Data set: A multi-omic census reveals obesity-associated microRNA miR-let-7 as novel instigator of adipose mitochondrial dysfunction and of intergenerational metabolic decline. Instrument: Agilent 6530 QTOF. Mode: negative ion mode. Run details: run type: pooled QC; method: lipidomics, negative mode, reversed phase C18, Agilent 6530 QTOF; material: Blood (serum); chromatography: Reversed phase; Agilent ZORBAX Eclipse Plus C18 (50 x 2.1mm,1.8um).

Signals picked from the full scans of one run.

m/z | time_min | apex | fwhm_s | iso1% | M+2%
633.233 | 12.37 | 1.4e3 | 8 | - | -
233.030 | 12.37 | 1.2e3 | 18 | - | -
874.997 | 12.37 | 1.1e3 | 3 | - | -
240.097 | 12.38 | 2.3e3 | 57 | - | -
374.996 | 12.38 | 1.8e3 | 24 | - | -
319.230 | 12.38 | 1.7e3 | 45 | - | -
219.005 | 12.38 | 1.2e3 | 5 | - | -
440.999 | 12.39 | 2.3e3 | 93 | - | -
895.003 | 12.39 | 1.3e3 | 8 | - | -
799.028 | 12.40 | 1.3e3 | 30 | - | -
1094.983 | 12.40 | 1.2e3 | 38 | - | -
478.994 | 12.40 | 1.2e3 | 4 | - | -
128.034 | 12.40 | 1.1e3 | 19 | - | -
793.004 | 12.40 | 1.1e3 | 2 | - | -
949.010 | 12.41 | 1.5e3 | 61 | - | -
376.101 | 12.41 | 1.3e3 | 14 | - | -
202.030 | 12.41 | 1.2e3 | 7 | - | -
182.989 | 12.41 | 1.2e3 | 5 | - | -
1119.019 | 12.41 | 1.1e3 | 56 | - | -
356.965 | 12.41 | 1.7e3 | 5 | - | -
529.018 | 12.42 | 1.8e3 | 7 | - | -
551.222 | 12.43 | 1.7e3 | 5 | - | -
303.005 | 12.43 | 1.2e3 | 9 | - | -
102.933 | 12.43 | 1.2e3 | 4 | - | -
309.175 | 12.44 | 1.6e3 | 5 | - | -
538.024 | 12.44 | 1.2e3 | 15 | - | -
463.186 | 12.44 | 1.1e3 | 7 | - | -
499.169 | 12.44 | 1.1e3 | 32 | - | -
146.970 | 12.45 | 1.3e3 | 15 | - | -
447.017 | 12.46 | 2.5e3 | 7 | - | -
415.306 | 12.46 | 1.3e3 | 28 | - | -
422.994 | 12.46 | 1.3e3 | 24 | - | -
469.199 | 12.46 | 2.5e3 | 8 | - | -
464.136 | 12.46 | 1.4e3 | 38 | - | -
423.123 | 12.46 | 1.1e3 | 4 | - | -
909.007 | 12.46 | 1.1e3 | 11 | - | -
695.011 | 12.47 | 2.0e3 | 129 | - | -
311.170 | 12.47 | 1.5e3 | 10 | - | -
238.998 | 12.47 | 1.4e3 | 12 | - | -
895.012 | 12.47 | 1.3e3 | 22 | - | -
195.085 | 12.47 | 1.3e3 | 13 | - | -
225.026 | 12.48 | 1.6e3 | 4 | - | -
269.244 | 12.48 | 1.2e3 | 3 | - | -
568.994 | 12.48 | 1.2e3 | 33 | - | -
663.026 | 12.49 | 1.4e3 | 3 | - | -
212.100 | 12.49 | 1.3e3 | 9 | - | -
101.001 | 12.50 | 2.2e3 | 9 | - | -
337.231 | 12.50 | 1.5e3 | 32 | - | -
383.016 | 12.50 | 1.2e3 | 5 | - | -
169.061 | 12.50 | 1.1e3 | 6 | - | -
635.035 | 12.51 | 2.0e3 | 16 | - | -
529.008 | 12.51 | 1.9e3 | 14 | - | -
745.021 | 12.51 | 1.5e3 | 28 | - | -
469.271 | 12.51 | 1.4e3 | 6 | - | -
325.183 | 12.51 | 1.3e3 | 21 | - | -
102.934 | 12.51 | 1.2e3 | 2 | - | -
520.969 | 12.52 | 1.9e3 | 15 | - | -
202.031 | 12.52 | 1.5e3 | 11 | - | -
483.135 | 12.52 | 1.1e3 | 4 | - | -
253.033 | 12.53 | 2.0e3 | 21 | - | -
687.004 | 12.53 | 1.9e3 | 105 | - | -
531.006 | 12.53 | 1.6e3 | 11 | - | -
358.996 | 12.54 | 2.5e3 | 90 | - | -
219.002 | 12.54 | 1.2e3 | 6 | - | -
792.860 | 12.54 | 1.1e3 | 26 | - | -
446.982 | 12.55 | 2.6e3 | 6 | - | -
806.996 | 12.55 | 1.7e3 | 186 | - | -
356.967 | 12.55 | 1.6e3 | 51 | - | -
271.086 | 12.55 | 1.5e3 | 13 | - | -
309.178 | 12.55 | 1.4e3 | 3 | - | -
410.314 | 12.55 | 1.2e3 | 68 | - | -
303.001 | 12.56 | 1.2e3 | 17 | - | -
775.007 | 12.56 | 1.2e3 | 9 | - | -
169.065 | 12.56 | 1.1e3 | 4 | - | -
217.122 | 12.57 | 2.1e3 | 6 | - | -
195.081 | 12.57 | 1.2e3 | 3 | - | -
581.393 | 12.57 | 1.1e3 | 17 | - | -
335.033 | 12.58 | 2.6e3 | 4 | - | -
1012.987 | 12.58 | 1.3e3 | 16 | - | -
171.096 | 12.58 | 1.2e3 | 5 | - | -
851.001 | 12.58 | 1.1e3 | 7 | - | -
270.091 | 12.59 | 1.5e3 | 30 | - | -
421.158 | 12.59 | 1.4e3 | 11 | - | -
384.177 | 12.59 | 1.1e3 | 18 | - | -
958.984 | 12.60 | 1.2e3 | 13 | - | -
449.012 | 12.60 | 1.5e3 | 12 | - | -
373.202 | 12.60 | 1.3e3 | 37 | - | -
179.057 | 12.60 | 1.2e3 | 5 | - | -
859.012 | 12.60 | 1.2e3 | 16 | - | -
389.030 | 12.61 | 2.7e3 | 34 | - | -
212.097 | 12.61 | 1.1e3 | 3 | - | -
340.127 | 12.61 | 1.1e3 | 7 | - | -
308.000 | 12.62 | 1.8e3 | 25 | - | -
423.120 | 12.62 | 1.5e3 | 3 | - | -
745.028 | 12.62 | 1.4e3 | 5 | - | -
219.006 | 12.62 | 1.4e3 | 5 | - | -
146.973 | 12.62 | 1.3e3 | 7 | - | -
775.018 | 12.62 | 1.2e3 | 15 | - | -
482.151 | 12.62 | 1.1e3 | 62 | - | -
239.002 | 12.63 | 1.5e3 | 9 | - | -
181.068 | 12.63 | 1.2e3 | 11 | - | -
159.077 | 12.64 | 2.5e3 | 6 | - | -
375.178 | 12.64 | 1.7e3 | 100 | - | -
382.133 | 12.64 | 1.3e3 | 44 | - | -
383.013 | 12.64 | 1.2e3 | 49 | - | -
799.022 | 12.64 | 1.1e3 | 10 | - | -
629.020 | 12.65 | 1.3e3 | 23 | - | -
170.008 | 12.65 | 1.1e3 | 58 | - | -
523.000 | 12.65 | 1.9e3 | 35 | - | -
376.103 | 12.65 | 1.2e3 | 2 | - | -
793.010 | 12.65 | 1.2e3 | 16 | - | -
212.101 | 12.65 | 1.1e3 | 5 | - | -
560.994 | 12.66 | 1.4e3 | 26 | - | -
827.015 | 12.66 | 1.2e3 | 14 | - | -
656.886 | 12.66 | 1.1e3 | 15 | - | -
225.996 | 12.67 | 1.8e3 | 63 | - | -
769.005 | 12.67 | 1.7e3 | 24 | - | -
179.060 | 12.67 | 1.5e3 | 18 | - | -
1080.985 | 12.67 | 1.1e3 | 35 | - | -
792.864 | 12.67 | 1.1e3 | 7 | - | -
309.177 | 12.68 | 1.6e3 | 8 | - | -
382.134 | 12.68 | 1.4e3 | 25 | - | -
962.044 | 12.69 | 1.2e3 | 27 | - | -
486.989 | 12.69 | 1.2e3 | 10 | - | -
493.021 | 12.69 | 1.1e3 | 14 | - | -
363.138 | 12.69 | 1.1e3 | 7 | - | -
217.121 | 12.70 | 1.8e3 | 4 | - | -
238.997 | 12.70 | 1.3e3 | 5 | - | -
101.001 | 12.71 | 2.6e3 | 19 | - | -
684.980 | 12.71 | 2.1e3 | 182 | - | -
225.025 | 12.71 | 2.1e3 | 2 | - | -
271.088 | 12.71 | 1.5e3 | 7 | - | -
401.135 | 12.71 | 1.3e3 | 5 | - | -
799.026 | 12.72 | 1.1e3 | 7 | - | -
171.097 | 12.73 | 1.2e3 | 7 | - | -
851.008 | 12.73 | 1.1e3 | 9 | - | -
253.031 | 12.74 | 2.3e3 | 3 | - | -
308.000 | 12.74 | 1.9e3 | 12 | - | -
219.009 | 12.74 | 1.2e3 | 9 | - | -
1003.019 | 12.74 | 1.1e3 | 18 | - | -
551.216 | 12.75 | 2.0e3 | 25 | - | -
142.118 | 12.75 | 1.3e3 | 4 | - | -
203.104 | 12.75 | 1.2e3 | 6 | - | -
620.027 | 12.75 | 1.1e3 | 38 | - | -
693.013 | 12.76 | 1.6e3 | 13 | - | -
827.028 | 12.76 | 1.3e3 | 6 | - | -
531.006 | 12.77 | 1.6e3 | 16 | - | -
374.994 | 12.77 | 1.4e3 | 20 | - | -
376.098 | 12.77 | 1.2e3 | 10 | - | -
1094.980 | 12.77 | 1.2e3 | 18 | - | -
212.101 | 12.78 | 1.3e3 | 7 | - | -
233.034 | 12.78 | 1.1e3 | 14 | - | -
390.003 | 12.79 | 2.9e3 | 68 | - | -
219.005 | 12.79 | 1.3e3 | 7 | - | -
520.968 | 12.79 | 2.1e3 | 6 | - | -
527.991 | 12.79 | 1.1e3 | 21 | - | -
225.022 | 12.80 | 2.0e3 | 8 | - | -
449.020 | 12.81 | 1.5e3 | 9 | - | -
997.012 | 12.81 | 1.2e3 | 53 | - | -
303.000 | 12.81 | 1.2e3 | 8 | - | -
217.162 | 12.81 | 1.1e3 | 5 | - | -
341.109 | 12.82 | 2.0e3 | 62 | - | -
663.036 | 12.82 | 1.6e3 | 24 | - | -
732.993 | 12.83 | 1.4e3 | 40 | - | -
171.098 | 12.83 | 1.3e3 | 10 | - | -
146.970 | 12.83 | 1.3e3 | 14 | - | -
327.111 | 12.83 | 1.1e3 | 11 | - | -
520.965 | 12.84 | 2.2e3 | 16 | - | -
374.999 | 12.84 | 1.4e3 | 10 | - | -
538.024 | 12.84 | 1.2e3 | 35 | - | -
745.031 | 12.84 | 1.3e3 | 7 | - | -
202.032 | 12.84 | 1.3e3 | 7 | - | -
195.088 | 12.84 | 1.3e3 | 2 | - | -
553.039 | 12.85 | 1.9e3 | 5 | - | -
363.250 | 12.85 | 1.2e3 | 107 | - | -
169.059 | 12.85 | 1.2e3 | 3 | - | -
724.997 | 12.86 | 1.5e3 | 83 | - | -
363.985 | 12.86 | 1.1e3 | 17 | - | -
1044.993 | 12.86 | 1.1e3 | 6 | - | -
978.995 | 12.86 | 1.1e3 | 19 | - | -
128.034 | 12.86 | 1.1e3 | 13 | - | -
284.266 | 12.86 | 1.1e3 | 17 | - | -
717.035 | 12.87 | 1.8e3 | 82 | - | -
633.230 | 12.87 | 1.6e3 | 4 | - | -
401.133 | 12.87 | 1.2e3 | 30 | - | -
155.030 | 12.88 | 1.8e3 | 19 | - | -
139.008 | 12.88 | 1.4e3 | 27 | - | -
793.009 | 12.88 | 1.2e3 | 21 | - | -
309.177 | 12.88 | 1.2e3 | 3 | - | -
447.019 | 12.89 | 2.7e3 | 13 | - | -
605.007 | 12.89 | 1.6e3 | 4 | - | -
874.029 | 12.89 | 1.4e3 | 90 | - | -
423.119 | 12.89 | 1.2e3 | 4 | - | -
253.031 | 12.90 | 2.2e3 | 8 | - | -
486.986 | 12.90 | 1.3e3 | 13 | - | -
483.133 | 12.90 | 1.1e3 | 7 | - | -
335.035 | 12.91 | 2.8e3 | 44 | - | -
469.207 | 12.91 | 2.4e3 | 2 | - | -
523.001 | 12.91 | 2.0e3 | 18 | - | -
142.118 | 12.91 | 1.2e3 | 8 | - | -
